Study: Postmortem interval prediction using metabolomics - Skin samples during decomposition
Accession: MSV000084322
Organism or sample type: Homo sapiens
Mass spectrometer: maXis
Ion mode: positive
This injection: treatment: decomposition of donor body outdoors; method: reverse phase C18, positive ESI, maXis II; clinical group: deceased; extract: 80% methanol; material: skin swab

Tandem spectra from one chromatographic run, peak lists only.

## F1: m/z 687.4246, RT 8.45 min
mz=223.018 int=140 | mz=225.038 int=176 | mz=247.173 int=99 | mz=249.006 int=132 | mz=269.146 int=101 | mz=279.007 int=187 | mz=294.999 int=316 | mz=297.026 int=1000 | mz=305.187 int=116 | mz=313.006 int=110 |
mz=315.036 int=457 | mz=371.093 int=124 | mz=425.160 int=101 | mz=427.157 int=308 | mz=483.218 int=175 | mz=613.363 int=354 | mz=614.373 int=146 | mz=667.485 int=142

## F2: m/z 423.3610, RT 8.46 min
mz=95.089 int=321 | mz=123.083 int=229 | mz=175.153 int=324 | mz=180.986 int=434 | mz=181.083 int=248 | mz=185.133 int=235 | mz=191.162 int=239 | mz=201.165 int=229 | mz=237.046 int=501 | mz=243.221 int=214 |
mz=245.236 int=557 | mz=270.235 int=242 | mz=327.213 int=235 | mz=327.264 int=483 | mz=407.379 int=245 | mz=421.322 int=223 | mz=421.352 int=404 | mz=423.356 int=1000

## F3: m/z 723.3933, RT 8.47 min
mz=93.078 int=53 | mz=95.048 int=62 | mz=233.176 int=76 | mz=241.105 int=62 | mz=275.124 int=43 | mz=409.138 int=45 | mz=410.343 int=42 | mz=441.311 int=40 | mz=521.264 int=139 | mz=531.364 int=39 |
mz=555.208 int=85 | mz=593.242 int=40 | mz=611.266 int=137 | mz=667.303 int=129 | mz=667.352 int=101 | mz=668.330 int=84 | mz=721.501 int=105 | mz=723.392 int=1000

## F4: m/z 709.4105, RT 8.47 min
mz=180.140 int=149 | mz=189.058 int=128 | mz=212.163 int=125 | mz=233.175 int=125 | mz=259.021 int=123 | mz=297.267 int=128 | mz=323.096 int=121 | mz=329.786 int=123 | mz=365.134 int=316 | mz=435.266 int=161 |
mz=471.258 int=149 | mz=532.361 int=121 | mz=579.279 int=125 | mz=676.447 int=161 | mz=707.388 int=454 | mz=707.427 int=416 | mz=707.497 int=335 | mz=709.418 int=1000

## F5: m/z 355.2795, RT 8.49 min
mz=95.090 int=168 | mz=169.104 int=91 | mz=235.139 int=96 | mz=244.173 int=140 | mz=249.176 int=41 | mz=312.337 int=99 | mz=335.280 int=69 | mz=336.221 int=96 | mz=338.351 int=234 | mz=353.230 int=60 |
mz=353.261 int=275 | mz=353.293 int=93 | mz=355.277 int=1000

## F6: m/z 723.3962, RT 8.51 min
mz=138.138 int=113 | mz=194.080 int=108 | mz=250.113 int=120 | mz=265.149 int=129 | mz=300.259 int=99 | mz=315.292 int=108 | mz=329.122 int=103 | mz=385.232 int=108 | mz=391.124 int=179 | mz=397.257 int=126 |
mz=465.194 int=120 | mz=503.310 int=106 | mz=521.279 int=133 | mz=538.114 int=120 | mz=593.265 int=135 | mz=667.318 int=110 | mz=721.469 int=101 | mz=723.396 int=1000

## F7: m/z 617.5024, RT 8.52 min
mz=167.109 int=129 | mz=177.161 int=105 | mz=187.142 int=122 | mz=189.129 int=191 | mz=200.136 int=115 | mz=231.149 int=121 | mz=241.183 int=121 | mz=248.242 int=131 | mz=261.100 int=115 | mz=317.281 int=114 |
mz=327.256 int=115 | mz=343.190 int=117 | mz=525.473 int=177 | mz=599.461 int=138 | mz=614.340 int=105 | mz=615.460 int=224 | mz=615.495 int=392 | mz=617.503 int=1000

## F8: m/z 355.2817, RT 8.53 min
mz=179.145 int=229 | mz=269.262 int=152 | mz=337.302 int=182 | mz=353.287 int=127 | mz=353.358 int=113 | mz=355.281 int=1000

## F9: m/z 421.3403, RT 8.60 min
mz=162.117 int=194 | mz=163.148 int=231 | mz=173.125 int=252 | mz=180.991 int=1000 | mz=194.106 int=318 | mz=199.121 int=450 | mz=217.207 int=227 | mz=219.180 int=215 | mz=237.041 int=459 | mz=239.138 int=273 |
mz=258.175 int=227 | mz=271.246 int=211 | mz=311.125 int=417 | mz=312.234 int=203 | mz=327.264 int=211 | mz=403.292 int=219 | mz=403.350 int=236 | mz=421.341 int=868

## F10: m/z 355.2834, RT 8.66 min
mz=107.077 int=166 | mz=194.160 int=59 | mz=295.159 int=159 | mz=312.287 int=169 | mz=337.229 int=131 | mz=339.158 int=134 | mz=344.357 int=147 | mz=353.267 int=191 | mz=353.367 int=156 | mz=355.281 int=1000

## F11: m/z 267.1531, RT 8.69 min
mz=156.093 int=126 | mz=249.136 int=107 | mz=249.166 int=85 | mz=250.139 int=44 | mz=251.162 int=87 | mz=265.133 int=78 | mz=267.152 int=1000

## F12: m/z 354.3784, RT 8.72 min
mz=111.121 int=471 | mz=121.109 int=293 | mz=189.106 int=398 | mz=195.050 int=285 | mz=208.142 int=333 | mz=213.163 int=585 | mz=253.174 int=569 | mz=254.269 int=496 | mz=269.222 int=325 | mz=279.243 int=439 |
mz=284.275 int=585 | mz=284.296 int=1000 | mz=285.293 int=390 | mz=286.310 int=244 | mz=323.315 int=187 | mz=335.274 int=171 | mz=352.304 int=342 | mz=352.364 int=325

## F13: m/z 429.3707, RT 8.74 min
mz=97.099 int=183 | mz=109.097 int=196 | mz=119.085 int=129 | mz=123.123 int=141 | mz=157.102 int=137 | mz=163.135 int=133 | mz=173.096 int=290 | mz=175.109 int=187 | mz=175.146 int=146 | mz=177.128 int=131 |
mz=177.161 int=385 | mz=192.185 int=152 | mz=229.196 int=207 | mz=409.348 int=723 | mz=410.354 int=590 | mz=427.302 int=148 | mz=427.368 int=689 | mz=429.367 int=1000

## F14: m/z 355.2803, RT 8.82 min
mz=131.116 int=152 | mz=187.126 int=116 | mz=339.261 int=96 | mz=353.196 int=72 | mz=353.270 int=94 | mz=355.276 int=1000

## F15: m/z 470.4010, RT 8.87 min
mz=179.143 int=207 | mz=190.171 int=203 | mz=229.156 int=360 | mz=239.177 int=287 | mz=243.129 int=238 | mz=260.163 int=226 | mz=271.200 int=253 | mz=273.195 int=226 | mz=357.285 int=203 | mz=357.323 int=341 |
mz=366.304 int=207 | mz=411.363 int=689 | mz=429.281 int=226 | mz=429.329 int=249 | mz=429.370 int=965 | mz=430.376 int=1000 | mz=435.446 int=211 | mz=468.458 int=203

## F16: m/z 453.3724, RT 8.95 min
mz=82.992 int=484 | mz=151.112 int=439 | mz=151.150 int=439 | mz=165.125 int=355 | mz=177.143 int=342 | mz=191.160 int=1000 | mz=201.167 int=652 | mz=209.140 int=342 | mz=243.191 int=439 | mz=255.205 int=348 |
mz=256.205 int=464 | mz=259.165 int=407 | mz=303.231 int=813 | mz=307.242 int=342 | mz=365.301 int=445 | mz=393.346 int=510 | mz=394.348 int=342 | mz=434.443 int=458

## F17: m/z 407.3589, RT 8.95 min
mz=91.053 int=180 | mz=111.114 int=145 | mz=122.104 int=170 | mz=123.121 int=261 | mz=141.161 int=191 | mz=203.182 int=191 | mz=205.186 int=265 | mz=217.148 int=163 | mz=217.203 int=148 | mz=221.118 int=208 |
mz=273.203 int=170 | mz=299.254 int=170 | mz=300.022 int=205 | mz=325.280 int=152 | mz=334.312 int=177 | mz=390.328 int=205 | mz=405.286 int=212 | mz=407.361 int=1000

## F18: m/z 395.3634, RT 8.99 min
mz=83.088 int=251 | mz=91.027 int=186 | mz=94.079 int=195 | mz=111.116 int=290 | mz=119.091 int=173 | mz=145.113 int=189 | mz=151.095 int=179 | mz=159.105 int=254 | mz=159.127 int=277 | mz=173.120 int=267 |
mz=185.130 int=189 | mz=268.172 int=277 | mz=276.206 int=163 | mz=298.262 int=166 | mz=353.328 int=182 | mz=377.226 int=169 | mz=377.325 int=313 | mz=393.311 int=1000

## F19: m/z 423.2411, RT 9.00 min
mz=99.042 int=116 | mz=124.092 int=112 | mz=155.078 int=141 | mz=162.982 int=118 | mz=180.991 int=1000 | mz=198.991 int=114 | mz=203.184 int=202 | mz=209.115 int=104 | mz=225.074 int=104 | mz=225.187 int=119 |
mz=231.186 int=102 | mz=237.058 int=250 | mz=285.206 int=112 | mz=293.085 int=123 | mz=293.113 int=343 | mz=349.141 int=131 | mz=421.230 int=112 | mz=423.247 int=179

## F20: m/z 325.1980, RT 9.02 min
mz=93.953 int=15 | mz=169.127 int=16 | mz=174.863 int=20 | mz=265.246 int=30 | mz=267.132 int=33 | mz=269.140 int=34 | mz=307.147 int=25 | mz=309.210 int=37 | mz=323.168 int=29 | mz=325.200 int=1000

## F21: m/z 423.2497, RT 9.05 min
mz=95.079 int=171 | mz=123.111 int=193 | mz=152.997 int=153 | mz=153.056 int=150 | mz=180.986 int=1000 | mz=196.107 int=162 | mz=199.001 int=164 | mz=201.159 int=160 | mz=201.170 int=190 | mz=217.200 int=167 |
mz=223.136 int=193 | mz=261.145 int=183 | mz=283.196 int=169 | mz=311.118 int=416 | mz=349.136 int=265 | mz=349.189 int=251 | mz=403.355 int=164 | mz=421.359 int=253

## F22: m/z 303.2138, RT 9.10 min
mz=145.089 int=1000 | mz=146.098 int=133 | mz=172.939 int=211 | mz=191.074 int=164 | mz=201.146 int=148 | mz=247.154 int=43 | mz=301.181 int=199

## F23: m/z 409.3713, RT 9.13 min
mz=81.042 int=564 | mz=95.083 int=555 | mz=111.110 int=627 | mz=121.104 int=609 | mz=137.131 int=1000 | mz=159.123 int=527 | mz=173.136 int=936 | mz=189.137 int=564 | mz=189.164 int=655 | mz=191.164 int=664 |
mz=203.179 int=700 | mz=260.249 int=518 | mz=287.263 int=582 | mz=325.295 int=618 | mz=327.271 int=682 | mz=391.389 int=691 | mz=407.333 int=536 | mz=407.369 int=709

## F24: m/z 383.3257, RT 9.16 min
mz=111.118 int=92 | mz=114.089 int=61 | mz=131.091 int=101 | mz=137.120 int=97 | mz=159.109 int=90 | mz=173.127 int=65 | mz=175.123 int=66 | mz=177.127 int=121 | mz=191.124 int=68 | mz=207.226 int=131 |
mz=213.162 int=119 | mz=247.226 int=174 | mz=264.777 int=65 | mz=312.304 int=66 | mz=313.324 int=78 | mz=337.153 int=65 | mz=381.196 int=135 | mz=383.327 int=1000

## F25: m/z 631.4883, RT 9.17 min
mz=187.103 int=140 | mz=228.127 int=156 | mz=231.155 int=110 | mz=275.219 int=149 | mz=277.208 int=231 | mz=278.138 int=166 | mz=300.270 int=110 | mz=315.105 int=156 | mz=336.194 int=147 | mz=338.285 int=119 |
mz=339.294 int=147 | mz=348.218 int=105 | mz=351.287 int=124 | mz=491.252 int=114 | mz=517.392 int=154 | mz=629.449 int=608 | mz=629.475 int=613 | mz=631.494 int=1000

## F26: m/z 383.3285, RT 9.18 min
mz=95.088 int=107 | mz=109.095 int=86 | mz=148.059 int=123 | mz=162.086 int=96 | mz=171.124 int=79 | mz=175.103 int=90 | mz=177.150 int=88 | mz=198.126 int=157 | mz=227.184 int=92 | mz=247.235 int=163 |
mz=267.261 int=134 | mz=284.118 int=88 | mz=289.218 int=132 | mz=340.254 int=79 | mz=381.173 int=71 | mz=381.308 int=100 | mz=381.361 int=80 | mz=383.327 int=1000

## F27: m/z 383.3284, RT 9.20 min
mz=107.081 int=113 | mz=135.111 int=119 | mz=139.120 int=103 | mz=140.153 int=100 | mz=161.089 int=173 | mz=163.158 int=79 | mz=171.115 int=68 | mz=177.157 int=76 | mz=193.842 int=73 | mz=199.146 int=95 |
mz=217.154 int=86 | mz=241.201 int=78 | mz=255.208 int=78 | mz=281.115 int=84 | mz=381.317 int=111 | mz=381.358 int=67 | mz=381.407 int=73 | mz=383.333 int=1000

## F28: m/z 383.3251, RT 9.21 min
mz=159.127 int=800 | mz=197.053 int=306 | mz=206.194 int=344 | mz=231.208 int=319 | mz=247.248 int=1000 | mz=274.257 int=256 | mz=365.247 int=263 | mz=365.330 int=213 | mz=367.260 int=169 | mz=381.093 int=338 |
mz=381.309 int=250

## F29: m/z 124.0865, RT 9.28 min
mz=123.091 int=115 | mz=123.958 int=25 | mz=124.025 int=42 | mz=124.045 int=75 | mz=124.067 int=149 | mz=124.086 int=1000

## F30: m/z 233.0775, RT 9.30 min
mz=103.040 int=76 | mz=233.079 int=1000

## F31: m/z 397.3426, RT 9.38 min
mz=97.101 int=199 | mz=154.164 int=152 | mz=157.100 int=124 | mz=163.105 int=117 | mz=163.151 int=107 | mz=175.112 int=241 | mz=189.135 int=112 | mz=191.166 int=149 | mz=242.187 int=154 | mz=289.289 int=122 |
mz=327.305 int=97 | mz=337.099 int=114 | mz=338.098 int=152 | mz=338.167 int=159 | mz=349.295 int=107 | mz=381.303 int=129 | mz=395.357 int=443 | mz=397.341 int=1000

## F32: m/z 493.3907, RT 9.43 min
mz=164.142 int=40 | mz=177.116 int=41 | mz=209.166 int=37 | mz=213.150 int=28 | mz=249.780 int=30 | mz=255.113 int=29 | mz=290.800 int=32 | mz=303.239 int=44 | mz=311.239 int=34 | mz=339.277 int=44 |
mz=363.788 int=30 | mz=381.258 int=340 | mz=382.243 int=30 | mz=382.271 int=86 | mz=383.260 int=31 | mz=435.394 int=55 | mz=465.781 int=44 | mz=493.387 int=1000

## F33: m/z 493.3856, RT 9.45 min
mz=91.046 int=38 | mz=246.216 int=35 | mz=269.134 int=36 | mz=324.224 int=34 | mz=329.259 int=26 | mz=371.174 int=27 | mz=381.190 int=71 | mz=381.229 int=65 | mz=381.255 int=67 | mz=382.258 int=112 |
mz=391.362 int=27 | mz=462.398 int=42 | mz=467.188 int=37 | mz=473.457 int=42 | mz=476.387 int=40 | mz=479.449 int=26 | mz=491.353 int=31 | mz=493.379 int=1000

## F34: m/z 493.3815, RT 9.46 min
mz=105.073 int=38 | mz=109.107 int=40 | mz=130.079 int=36 | mz=180.134 int=34 | mz=269.133 int=38 | mz=307.218 int=32 | mz=319.275 int=34 | mz=381.262 int=201 | mz=381.364 int=43 | mz=382.268 int=39 |
mz=397.347 int=42 | mz=413.218 int=32 | mz=471.772 int=36 | mz=473.407 int=45 | mz=475.395 int=29 | mz=475.445 int=42 | mz=487.745 int=25 | mz=493.377 int=1000

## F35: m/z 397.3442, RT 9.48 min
mz=108.071 int=214 | mz=125.135 int=106 | mz=129.066 int=112 | mz=160.124 int=104 | mz=189.166 int=143 | mz=214.155 int=66 | mz=235.241 int=77 | mz=239.166 int=104 | mz=242.202 int=81 | mz=250.069 int=77 |
mz=337.082 int=114 | mz=337.113 int=112 | mz=338.113 int=66 | mz=395.303 int=64 | mz=395.357 int=162 | mz=395.414 int=120 | mz=397.340 int=1000

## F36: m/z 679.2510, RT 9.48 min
mz=133.089 int=39 | mz=134.108 int=38 | mz=185.122 int=49 | mz=191.051 int=39 | mz=337.018 int=47 | mz=337.045 int=48 | mz=337.097 int=365 | mz=338.109 int=74 | mz=365.062 int=103 | mz=365.136 int=1000 |
mz=366.140 int=173 | mz=367.145 int=44 | mz=383.250 int=36 | mz=409.346 int=36 | mz=619.532 int=60 | mz=676.520 int=56 | mz=677.485 int=71 | mz=677.530 int=79

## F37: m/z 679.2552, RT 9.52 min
mz=109.107 int=73 | mz=149.848 int=54 | mz=255.190 int=64 | mz=267.142 int=59 | mz=337.052 int=136 | mz=337.101 int=392 | mz=337.262 int=62 | mz=338.112 int=85 | mz=351.283 int=56 | mz=365.083 int=153 |
mz=365.139 int=1000 | mz=366.057 int=83 | mz=366.097 int=75 | mz=366.138 int=172 | mz=412.903 int=63 | mz=424.330 int=54 | mz=677.477 int=74 | mz=677.535 int=104

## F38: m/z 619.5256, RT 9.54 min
mz=107.088 int=116 | mz=149.131 int=140 | mz=199.138 int=128 | mz=227.202 int=632 | mz=228.182 int=155 | mz=233.171 int=117 | mz=323.274 int=124 | mz=337.274 int=150 | mz=340.287 int=133 | mz=447.285 int=142 |
mz=541.031 int=128 | mz=545.424 int=114 | mz=583.517 int=123 | mz=601.454 int=202 | mz=601.524 int=1000 | mz=602.511 int=482 | mz=617.520 int=155 | mz=619.517 int=585

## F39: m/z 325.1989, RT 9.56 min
mz=153.096 int=81 | mz=166.934 int=73 | mz=210.879 int=59 | mz=256.261 int=44 | mz=309.146 int=44 | mz=325.195 int=1000

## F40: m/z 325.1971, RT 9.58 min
mz=97.102 int=123 | mz=156.960 int=137 | mz=213.810 int=27 | mz=233.881 int=59 | mz=325.195 int=1000

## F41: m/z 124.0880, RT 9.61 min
mz=83.063 int=115 | mz=124.087 int=1000

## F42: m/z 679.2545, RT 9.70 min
mz=106.041 int=50 | mz=221.153 int=53 | mz=256.119 int=56 | mz=337.058 int=95 | mz=337.104 int=377 | mz=338.111 int=215 | mz=363.223 int=62 | mz=365.023 int=72 | mz=365.135 int=1000 | mz=366.144 int=366 |
mz=367.153 int=52 | mz=377.335 int=55 | mz=411.342 int=48 | mz=417.283 int=64 | mz=435.295 int=57 | mz=659.485 int=53 | mz=676.555 int=51 | mz=677.508 int=62

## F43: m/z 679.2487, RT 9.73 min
mz=154.121 int=56 | mz=155.114 int=62 | mz=172.114 int=63 | mz=250.162 int=67 | mz=252.237 int=50 | mz=266.119 int=65 | mz=311.191 int=58 | mz=315.229 int=51 | mz=323.274 int=62 | mz=335.284 int=71 |
mz=337.099 int=489 | mz=338.074 int=70 | mz=338.104 int=258 | mz=364.978 int=51 | mz=365.136 int=1000 | mz=366.138 int=347 | mz=367.136 int=73 | mz=543.348 int=51

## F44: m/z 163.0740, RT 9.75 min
mz=105.032 int=138 | mz=163.077 int=1000

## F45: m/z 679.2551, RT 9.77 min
mz=194.045 int=48 | mz=295.232 int=65 | mz=307.122 int=56 | mz=337.046 int=63 | mz=337.106 int=1000 | mz=338.100 int=114 | mz=338.122 int=115 | mz=365.133 int=864 | mz=366.146 int=443 | mz=367.134 int=141 |
mz=368.149 int=68 | mz=394.236 int=68 | mz=396.286 int=41 | mz=397.289 int=54 | mz=444.106 int=65 | mz=551.268 int=43 | mz=676.609 int=45 | mz=677.528 int=63

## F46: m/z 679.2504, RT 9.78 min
mz=99.078 int=31 | mz=175.112 int=34 | mz=235.182 int=32 | mz=257.234 int=30 | mz=269.190 int=32 | mz=298.211 int=31 | mz=313.273 int=43 | mz=337.106 int=474 | mz=338.104 int=98 | mz=339.023 int=32 |
mz=339.107 int=49 | mz=355.277 int=30 | mz=365.051 int=95 | mz=365.132 int=1000 | mz=366.138 int=246 | mz=367.126 int=118 | mz=511.403 int=32 | mz=676.434 int=35

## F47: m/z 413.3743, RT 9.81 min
mz=97.064 int=182 | mz=105.034 int=26 | mz=109.068 int=56 | mz=110.072 int=27 | mz=145.102 int=29 | mz=163.153 int=24 | mz=187.133 int=37 | mz=191.160 int=26 | mz=199.159 int=35 | mz=207.209 int=27 |
mz=213.162 int=34 | mz=217.191 int=24 | mz=231.172 int=28 | mz=235.242 int=24 | mz=271.192 int=30 | mz=342.305 int=33 | mz=411.357 int=86 | mz=413.373 int=1000

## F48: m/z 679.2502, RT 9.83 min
mz=191.074 int=27 | mz=231.195 int=25 | mz=251.151 int=22 | mz=321.758 int=24 | mz=334.210 int=33 | mz=337.033 int=29 | mz=337.105 int=495 | mz=338.098 int=51 | mz=339.077 int=34 | mz=359.247 int=21 |
mz=365.135 int=1000 | mz=366.136 int=189 | mz=367.136 int=52 | mz=451.357 int=31 | mz=522.438 int=23 | mz=675.523 int=24 | mz=676.524 int=50 | mz=677.522 int=33

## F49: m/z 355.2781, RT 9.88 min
mz=222.045 int=694 | mz=234.884 int=790 | mz=313.273 int=1000 | mz=315.081 int=775 | mz=340.278 int=742 | mz=353.147 int=597 | mz=353.194 int=597 | mz=353.211 int=694

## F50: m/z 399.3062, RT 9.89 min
mz=200.063 int=36 | mz=261.112 int=212 | mz=337.082 int=80 | mz=396.249 int=31 | mz=397.289 int=149 | mz=399.308 int=1000

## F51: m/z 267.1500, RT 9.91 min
mz=94.086 int=286 | mz=186.125 int=253 | mz=249.151 int=1000

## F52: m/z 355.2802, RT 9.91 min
mz=80.946 int=46 | mz=229.113 int=29 | mz=233.073 int=97 | mz=288.024 int=62 | mz=299.129 int=44 | mz=321.171 int=24 | mz=353.271 int=76 | mz=353.306 int=25 | mz=355.279 int=1000

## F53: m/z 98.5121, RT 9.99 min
mz=86.968 int=444 | mz=87.005 int=1000 | mz=96.010 int=150

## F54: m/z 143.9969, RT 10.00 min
mz=84.960 int=705 | mz=96.939 int=301 | mz=97.923 int=270 | mz=99.972 int=290 | mz=100.993 int=342 | mz=105.036 int=772 | mz=105.936 int=290 | mz=117.984 int=383 | mz=120.980 int=321 | mz=121.965 int=1000 |
mz=121.983 int=352 | mz=122.022 int=715 | mz=125.091 int=249 | mz=127.982 int=451 | mz=131.963 int=290 | mz=132.967 int=720 | mz=133.976 int=513 | mz=143.996 int=275
